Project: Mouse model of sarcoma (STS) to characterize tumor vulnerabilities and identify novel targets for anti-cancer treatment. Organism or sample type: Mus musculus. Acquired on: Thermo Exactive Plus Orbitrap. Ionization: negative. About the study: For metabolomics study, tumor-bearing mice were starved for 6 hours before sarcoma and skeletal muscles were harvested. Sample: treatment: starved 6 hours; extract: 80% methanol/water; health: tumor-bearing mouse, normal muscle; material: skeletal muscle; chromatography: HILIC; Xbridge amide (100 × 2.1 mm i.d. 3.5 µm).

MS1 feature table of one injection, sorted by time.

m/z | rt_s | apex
173.057 | 219 | 5.7e4
197.022 | 219 | 5.4e4
136.033 | 219 | 5.2e4
99.045 | 219 | 4.1e4
309.076 | 219 | 3.8e4
251.104 | 219 | 3.7e4
131.046 | 219 | 3.3e4
223.076 | 219 | 3.1e4
120.038 | 219 | 3.0e4
359.043 | 219 | 3.0e4
221.093 | 219 | 2.9e4
154.016 | 219 | 2.8e4
79.957 | 219 | 2.8e4
289.037 | 219 | 2.8e4
272.046 | 219 | 2.5e4
244.094 | 219 | 2.5e4
162.041 | 219 | 2.3e4
144.506 | 219 | 2.3e4
309.040 | 219 | 2.1e4
157.051 | 219 | 2.0e4
127.077 | 219 | 2.0e4
199.073 | 219 | 1.9e4
311.062 | 219 | 1.9e4
314.026 | 219 | 1.9e4
258.031 | 219 | 1.8e4
359.104 | 219 | 1.6e4
86.025 | 219 | 1.6e4
244.130 | 219 | 1.6e4
342.568 | 219 | 1.5e4
134.865 | 219 | 1.4e4
113.036 | 219 | 1.4e4
113.991 | 219 | 1.3e4
304.034 | 219 | 1.3e4
289.020 | 219 | 1.1e4
189.077 | 219 | 6.5e3
94.981 | 220 | 2.5e5
98.025 | 220 | 6.9e4
96.960 | 220 | 6.1e4
152.019 | 220 | 3.1e4
129.056 | 220 | 2.8e4
193.072 | 220 | 1.6e4
338.110 | 220 | 1.5e4
175.101 | 220 | 1.4e4
293.082 | 220 | 1.4e4
163.025 | 220 | 1.4e4
173.046 | 220 | 1.3e4
281.115 | 220 | 1.3e4
112.041 | 220 | 1.3e4
113.061 | 220 | 1.0e4
117.028 | 221 | 4.0e4
135.990 | 221 | 3.2e4
319.048 | 221 | 2.5e4
160.911 | 221 | 2.2e4
117.037 | 221 | 2.2e4
171.588 | 221 | 1.6e4
132.030 | 221 | 1.6e4
736.495 | 221 | 1.6e4
132.067 | 221 | 1.5e4
273.157 | 221 | 1.4e4
891.560 | 221 | 1.3e4
117.929 | 221 | 1.3e4
98.734 | 221 | 1.2e4
216.099 | 221 | 1.2e4
233.078 | 221 | 1.2e4
146.054 | 221 | 1.1e4
127.051 | 221 | 1.1e4
165.979 | 221 | 7.3e3
168.981 | 221 | 5.9e3
838.567 | 223 | 2.4e5
149.046 | 223 | 9.2e4
139.001 | 223 | 8.6e4
76.970 | 223 | 5.7e4
850.566 | 223 | 4.0e4
117.034 | 223 | 3.4e4
896.569 | 223 | 2.0e4
747.568 | 223 | 1.9e4
137.024 | 223 | 1.8e4
218.067 | 223 | 1.7e4
116.994 | 223 | 1.7e4
125.047 | 223 | 1.5e4
204.009 | 223 | 1.4e4
143.035 | 223 | 1.3e4
185.057 | 223 | 1.3e4
187.061 | 223 | 1.3e4
146.018 | 223 | 1.2e4
173.540 | 223 | 1.1e4
324.051 | 223 | 1.1e4
221.067 | 223 | 1.1e4
311.169 | 223 | 1.0e4
235.109 | 223 | 9.3e3
155.002 | 224 | 7.9e4
116.977 | 224 | 3.8e4
155.046 | 224 | 2.8e4
102.056 | 224 | 2.1e4
138.020 | 224 | 1.7e4
233.048 | 224 | 1.5e4
324.073 | 224 | 1.5e4
166.975 | 224 | 1.2e4
154.975 | 224 | 1.1e4
403.029 | 224 | 9.4e3
